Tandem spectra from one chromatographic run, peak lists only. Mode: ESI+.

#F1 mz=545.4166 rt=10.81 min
|M/Z|norm. int.|
|:---|:---|
|199.1023|0.02|
|257.1154|0.02|
|270.2318|0.03|
|293.1348|0.03|
|305.2932|0.10|
|306.3026|0.04|
|320.3105|0.02|
|331.3105|0.05|
|332.3117|0.02|
|353.2447|0.03|
|419.2775|0.07|
|420.2870|0.04|
|440.3221|0.03|
|525.5129|0.03|
|526.5272|0.04|
|527.5321|0.05|
|542.4982|0.03|
|542.5396|0.03|
|543.3788|0.02|
|543.4446|0.05|
|543.5324|0.05|
|545.4169|1.00|

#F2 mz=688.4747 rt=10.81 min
|M/Z|norm. int.|
|:---|:---|
|187.0751|0.17|
|205.0865|0.34|
|206.0898|0.09|
|223.0971|0.16|
|233.0829|0.35|
|251.0922|1.00|
|252.0952|0.14|
|269.1027|0.53|
|325.1656|0.09|
|459.2711|0.13|
|516.3297|0.12|
|519.2930|0.26|
|520.2972|0.10|
|571.3905|0.11|
|574.3311|0.09|
|576.3543|0.14|
|579.3132|0.11|
|628.4484|0.11|
|631.4154|0.39|
|632.4188|0.19|
|686.4566|0.22|
|688.4762|0.83|

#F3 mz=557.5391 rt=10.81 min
|M/Z|norm. int.|
|:---|:---|
|158.9993|0.06|
|289.2776|0.05|
|293.3046|0.04|
|300.2716|0.05|
|319.3118|0.10|
|321.2419|0.06|
|331.3127|0.26|
|332.3129|0.08|
|355.1772|0.04|
|372.3427|0.05|
|538.5441|0.05|
|539.1239|0.06|
|539.5297|0.68|
|540.5333|0.40|
|541.5329|0.13|
|542.5233|0.06|
|554.3843|0.04|
|554.5532|0.15|
|555.2686|0.04|
|555.3488|0.04|
|555.5545|0.10|
|557.5397|1.00|

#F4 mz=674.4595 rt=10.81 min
|M/Z|norm. int.|
|:---|:---|
|146.1132|0.08|
|207.1280|0.12|
|251.1535|0.11|
|293.1720|0.22|
|294.1358|0.34|
|294.1731|0.14|
|305.1745|0.09|
|325.1665|0.10|
|335.2133|0.23|
|361.3419|0.10|
|391.2896|0.10|
|421.2526|0.17|
|459.3146|0.09|
|477.3197|0.12|
|478.3289|0.13|
|525.5151|0.18|
|526.5242|0.10|
|527.5217|0.21|
|529.3763|0.25|
|655.5104|0.11|
|672.5398|0.38|
|674.4598|1.00|

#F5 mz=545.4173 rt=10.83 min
|M/Z|norm. int.|
|:---|:---|
|120.0995|0.03|
|142.0566|0.05|
|169.1059|0.03|
|219.1886|0.03|
|237.2110|0.03|
|240.2660|0.03|
|280.2606|0.02|
|293.1349|0.06|
|294.8628|0.03|
|305.2969|0.07|
|306.2947|0.03|
|331.3058|0.02|
|333.1631|0.04|
|355.3038|0.05|
|419.2747|0.07|
|420.2704|0.04|
|477.4171|0.03|
|517.9515|0.03|
|542.5462|0.07|
|543.4261|0.03|
|543.5462|0.08|
|545.4168|1.00|

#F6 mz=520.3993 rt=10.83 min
|M/Z|norm. int.|
|:---|:---|
|135.1146|0.06|
|150.0998|0.04|
|163.1134|0.06|
|172.1219|0.04|
|188.1017|0.06|
|190.1246|0.06|
|191.1071|0.23|
|219.0983|0.05|
|232.1344|0.09|
|236.1248|0.06|
|243.3053|0.04|
|250.1440|0.41|
|251.1443|0.08|
|278.1406|0.08|
|296.1501|0.16|
|306.2766|0.05|
|362.2728|0.05|
|408.2690|0.08|
|411.3805|0.05|
|517.3618|0.05|
|518.3718|0.05|
|520.3982|1.00|

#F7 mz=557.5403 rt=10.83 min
|M/Z|norm. int.|
|:---|:---|
|109.0721|0.06|
|240.2681|0.08|
|283.2019|0.04|
|302.2705|0.04|
|309.0692|0.04|
|312.2932|0.05|
|317.3018|0.09|
|318.3005|0.05|
|319.3070|0.05|
|331.3141|0.17|
|345.3273|0.05|
|487.4859|0.04|
|498.4143|0.04|
|523.4937|0.05|
|537.5093|0.08|
|539.5305|0.39|
|540.5319|0.14|
|541.5356|0.12|
|554.5507|0.08|
|555.3911|0.08|
|555.5206|0.05|
|557.5397|1.00|

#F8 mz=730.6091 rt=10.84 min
|M/Z|norm. int.|
|:---|:---|
|152.0577|0.52|
|184.0735|0.37|
|252.0941|0.11|
|325.2719|0.14|
|334.2426|0.08|
|337.1053|0.15|
|339.2864|0.11|
|380.2099|0.10|
|408.2000|0.09|
|437.3020|0.09|
|447.3445|0.09|
|461.3247|0.08|
|559.3218|0.08|
|572.5264|0.19|
|577.5491|0.12|
|579.5615|1.00|
|580.5668|0.20|
|581.5673|0.10|
|582.5728|0.09|
|727.4648|0.16|
|728.5901|0.13|
|730.6096|0.50|

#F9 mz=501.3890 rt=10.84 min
|M/Z|norm. int.|
|:---|:---|
|125.0246|0.09|
|167.0264|0.16|
|179.0870|0.08|
|393.2344|0.05|
|498.4893|0.06|
|499.3660|0.10|
|501.3873|1.00|

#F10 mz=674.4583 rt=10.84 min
|M/Z|norm. int.|
|:---|:---|
|133.0868|0.17|
|152.0572|0.20|
|155.0712|0.24|
|208.1298|0.12|
|237.1129|0.11|
|250.1496|0.13|
|252.1098|0.10|
|271.1079|0.12|
|287.1514|0.10|
|293.1729|0.21|
|294.1379|0.19|
|325.1667|0.14|
|327.1775|0.13|
|335.2203|0.11|
|421.2589|0.15|
|432.2594|0.14|
|525.5151|0.19|
|529.3787|0.11|
|534.3693|0.10|
|655.5133|0.13|
|672.5394|0.38|
|674.4566|1.00|

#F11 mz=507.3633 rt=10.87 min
|M/Z|norm. int.|
|:---|:---|
|152.0623|0.05|
|211.0651|0.05|
|379.2553|0.06|
|381.7910|0.04|
|395.2396|0.08|
|467.7953|0.05|
|485.8085|0.05|
|491.4239|0.06|
|503.8296|0.04|
|504.3762|0.04|
|505.3564|0.37|
|507.3657|1.00|

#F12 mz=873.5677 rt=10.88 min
|M/Z|norm. int.|
|:---|:---|
|139.1334|0.07|
|184.0724|0.09|
|308.1669|0.10|
|326.1735|0.15|
|327.1828|0.07|
|344.1830|0.13|
|354.1649|0.08|
|372.1800|0.13|
|390.1949|0.14|
|405.2762|0.08|
|446.2558|0.10|
|464.2694|0.11|
|605.4055|0.08|
|619.4404|0.11|
|752.5052|0.07|
|812.5294|0.11|
|813.5522|0.11|
|814.5533|0.11|
|843.4620|0.07|
|870.6016|0.07|
|872.0168|0.10|
|873.5657|1.00|

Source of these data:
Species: Tunicata
MS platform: Bruker Maxis qTOF
Preparation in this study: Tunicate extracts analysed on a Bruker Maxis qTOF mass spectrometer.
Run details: material: tunicate extract; setting: South Africa marine collection; method: Bruker Maxis qTOF
Study: South African Tunicate Collection
Keywords: Tunicates
